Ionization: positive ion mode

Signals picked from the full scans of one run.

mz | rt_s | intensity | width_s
115.973 | 1100 | 2.8e1 | 10
144.932 | 1100 | 1.4e1 | 5
142.966 | 1101 | 5.5e1 | 4
139.965 | 1101 | 5.5e1 | 5
126.974 | 1101 | 1.3e1 | 5
263.856 | 1103 | 2.9e1 | 6
158.001 | 1103 | 2.0e1 | 4
131.973 | 1103 | 1.4e1 | 2
149.958 | 1103 | 1.1e1 | 3
182.979 | 1104 | 5.5e1 | 7
139.968 | 1104 | 4.7e1 | 23
100.511 | 1105 | 1.2e1 | 6
146.940 | 1105 | 1.5e1 | 4
217.853 | 1105 | 1.0e1 | 3
135.946 | 1106 | 1.6e1 | 7
276.884 | 1106 | 1.5e1 | 4
145.931 | 1106 | 3.2e1 | 9
293.823 | 1106 | 1.3e1 | 5
146.936 | 1107 | 1.0e1 | 4
143.959 | 1108 | 4.4e1 | 9
193.919 | 1108 | 3.6e1 | 7
363.775 | 1109 | 1.4e1 | 4
158.006 | 1109 | 1.1e1 | 3
107.957 | 1109 | 1.6e1 | 11
111.026 | 1109 | 1.2e1 | 4
117.938 | 1110 | 3.1e1 | 8
159.967 | 1111 | 2.9e1 | 10
117.943 | 1112 | 3.6e1 | 4
114.973 | 1112 | 2.6e1 | 4
146.938 | 1113 | 1.7e1 | 7
142.966 | 1114 | 5.0e1 | 5
193.916 | 1114 | 2.5e1 | 5
102.019 | 1116 | 1.1e1 | 4
186.958 | 1116 | 3.9e1 | 11
154.970 | 1116 | 1.7e1 | 6
100.937 | 1117 | 1.9e1 | 4
338.830 | 1117 | 1.5e1 | 8
163.943 | 1117 | 1.3e1 | 11
128.957 | 1118 | 5.7e1 | 12
135.949 | 1118 | 3.0e1 | 4
115.969 | 1118 | 1.2e1 | 6
143.961 | 1118 | 4.1e1 | 4
193.919 | 1119 | 2.4e1 | 8
111.975 | 1119 | 1.7e1 | 8
143.962 | 1120 | 4.9e1 | 9
408.763 | 1120 | 1.7e1 | 10
100.938 | 1121 | 2.4e1 | 9
145.928 | 1122 | 2.9e1 | 4
158.004 | 1122 | 1.4e1 | 4
146.940 | 1124 | 2.7e1 | 11
258.877 | 1125 | 3.3e1 | 6
186.961 | 1125 | 2.6e1 | 3
159.966 | 1126 | 2.2e1 | 5
146.944 | 1128 | 2.6e1 | 11
241.878 | 1130 | 1.7e1 | 5
414.718 | 1130 | 1.0e1 | 5
111.977 | 1130 | 1.4e1 | 8
115.970 | 1131 | 1.2e1 | 4
158.005 | 1131 | 1.0e1 | 4
195.910 | 1131 | 1.0e1 | 5
114.971 | 1131 | 1.4e1 | 5
135.950 | 1132 | 3.1e1 | 14
139.969 | 1134 | 2.6e1 | 4
186.956 | 1135 | 2.9e1 | 11
128.955 | 1137 | 4.4e1 | 8
159.968 | 1137 | 1.8e1 | 9
145.934 | 1138 | 4.6e1 | 12
146.940 | 1138 | 2.8e1 | 9
262.852 | 1139 | 1.2e1 | 4
143.962 | 1139 | 3.5e1 | 9
128.954 | 1140 | 4.9e1 | 14
258.879 | 1140 | 1.9e1 | 3
100.935 | 1140 | 1.3e1 | 5
112.962 | 1140 | 1.1e1 | 4
159.973 | 1141 | 1.4e1 | 6
163.938 | 1142 | 1.5e1 | 3
142.964 | 1144 | 2.3e1 | 12
186.959 | 1145 | 2.9e1 | 6
140.966 | 1146 | 1.0e1 | 6
163.938 | 1146 | 1.7e1 | 8
139.971 | 1148 | 1.7e1 | 6
146.943 | 1148 | 2.8e1 | 6
145.932 | 1150 | 4.0e1 | 5
117.940 | 1154 | 4.7e1 | 42
139.962 | 1154 | 1.1e1 | 5
142.963 | 1154 | 1.9e1 | 4
114.976 | 1155 | 1.5e1 | 8
145.935 | 1156 | 5.0e1 | 2
143.963 | 1156 | 3.8e1 | 18
107.955 | 1156 | 2.1e1 | 3
117.938 | 1157 | 4.3e1 | 5
100.938 | 1158 | 1.6e1 | 11
112.960 | 1158 | 1.1e1 | 9
146.941 | 1159 | 2.1e1 | 11
158.005 | 1159 | 1.0e1 | 6
262.847 | 1160 | 1.1e1 | 4
182.955 | 1160 | 1.0e1 | 4
145.933 | 1160 | 3.9e1 | 6
163.943 | 1160 | 1.7e1 | 5
258.871 | 1164 | 1.5e1 | 5
